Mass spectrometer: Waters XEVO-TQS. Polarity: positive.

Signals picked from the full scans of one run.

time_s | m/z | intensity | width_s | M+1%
222 | 199.004 | 3.2e6 | 8 | -
223 | 149.848 | 4.3e6 | 38 | -
223 | 150.104 | 3.7e6 | 6 | -
223 | 84.627 | 3.5e6 | 11 | -
223 | 159.257 | 3.0e6 | 10 | -
224 | 176.666 | 4.7e6 | 34 | -
224 | 133.719 | 4.4e6 | 27 | -
224 | 161.433 | 4.3e6 | 58 | -
224 | 141.399 | 4.1e6 | 20 | -
224 | 283.107 | 4.0e6 | 14 | -
224 | 59.345 | 3.9e6 | 8 | -
224 | 282.787 | 3.6e6 | 10 | -
224 | 101.908 | 3.2e6 | 10 | -
225 | 123.670 | 4.3e6 | 29 | -
225 | 124.054 | 4.0e6 | 10 | -
225 | 123.542 | 4.0e6 | 18 | -
225 | 227.038 | 4.0e6 | 21 | -
225 | 104.148 | 3.5e6 | 9 | -
225 | 84.755 | 3.5e6 | 9 | -
225 | 56.144 | 3.4e6 | 11 | -
225 | 198.812 | 2.9e6 | 8 | -
226 | 278.818 | 4.0e6 | 39 | -
226 | 278.946 | 3.9e6 | 15 | -
226 | 199.516 | 3.8e6 | 17 | -
226 | 227.230 | 3.6e6 | 11 | -
226 | 96.404 | 3.1e6 | 6 | -
226 | 283.171 | 2.9e6 | 10 | -
227 | 163.609 | 7.7e6 | 109 | -
227 | 300.836 | 5.1e6 | 21 | -
227 | 124.118 | 4.9e6 | 106 | -
227 | 116.373 | 3.8e6 | 10 | -
228 | 97.684 | 5.0e6 | 24 | -
228 | 87.379 | 4.7e6 | 14 | -
228 | 116.117 | 3.8e6 | 21 | -
228 | 143.191 | 3.6e6 | 8 | -
228 | 129.622 | 3.1e6 | 17 | -
228 | 190.683 | 2.9e6 | 9 | -
229 | 143.768 | 4.5e6 | 11 | -
229 | 158.425 | 4.2e6 | 21 | -
229 | 97.556 | 3.4e6 | 9 | -
229 | 129.942 | 3.3e6 | 11 | -
229 | 227.166 | 3.0e6 | 9 | -
230 | 123.990 | 4.9e6 | 186 | -
230 | 133.975 | 4.5e6 | 34 | -
230 | 145.240 | 4.5e6 | 19 | -
230 | 143.960 | 3.7e6 | 9 | -
230 | 145.304 | 3.4e6 | 9 | -
230 | 140.823 | 3.3e6 | 25 | -
231 | 194.076 | 3.9e6 | 40 | -
231 | 130.070 | 3.8e6 | 7 | -
231 | 60.881 | 3.7e6 | 10 | -
231 | 149.720 | 3.6e6 | 21 | -
232 | 183.579 | 5.8e6 | 257 | -
232 | 142.999 | 5.2e6 | 55 | -
232 | 194.012 | 4.9e6 | 89 | -
232 | 300.644 | 4.4e6 | 42 | -
232 | 157.337 | 4.4e6 | 14 | -
232 | 147.608 | 3.4e6 | 19 | -
232 | 100.052 | 3.1e6 | 13 | -
232 | 191.067 | 3.0e6 | 9 | -
233 | 198.876 | 4.4e6 | 13 | -
233 | 162.265 | 4.0e6 | 22 | -
233 | 128.278 | 3.9e6 | 11 | -
233 | 118.229 | 3.5e6 | 27 | -
233 | 115.669 | 3.2e6 | 18 | -
234 | 300.708 | 4.5e6 | 23 | -
234 | 156.569 | 3.6e6 | 12 | -
235 | 97.556 | 3.9e6 | 23 | -
235 | 144.216 | 2.9e6 | 11 | -
235 | 194.204 | 2.9e6 | 5 | -
236 | 301.028 | 5.8e6 | 16 | -
236 | 74.258 | 4.6e6 | 40 | -
236 | 278.882 | 3.6e6 | 10 | -
236 | 129.878 | 3.5e6 | 7 | -
236 | 140.375 | 3.5e6 | 6 | -
236 | 129.110 | 3.0e6 | 11 | -
237 | 97.684 | 5.3e6 | 20 | -
237 | 60.817 | 4.2e6 | 17 | -
237 | 156.697 | 4.2e6 | 16 | -
237 | 427.694 | 3.9e6 | 21 | -
237 | 130.134 | 3.7e6 | 19 | -
237 | 142.231 | 3.6e6 | 10 | -
238 | 143.063 | 5.3e6 | 180 | -
238 | 142.615 | 5.1e6 | 80 | -
238 | 98.196 | 4.0e6 | 72 | -
238 | 99.732 | 3.5e6 | 5 | -
238 | 147.864 | 3.1e6 | 6 | -
239 | 199.708 | 5.8e6 | 119 | -
239 | 125.014 | 3.5e6 | 11 | -
239 | 133.911 | 3.4e6 | 9 | -
240 | 113.045 | 4.6e6 | 10 | -
240 | 84.947 | 4.6e6 | 23 | -
240 | 84.819 | 3.8e6 | 26 | -
240 | 60.753 | 3.7e6 | 10 | -
240 | 143.896 | 3.4e6 | 12 | -
240 | 134.103 | 3.3e6 | 7 | -
241 | 149.912 | 5.3e6 | 31 | -
241 | 127.574 | 4.8e6 | 10 | -
241 | 194.140 | 4.4e6 | 23 | -
241 | 300.452 | 4.1e6 | 17 | -
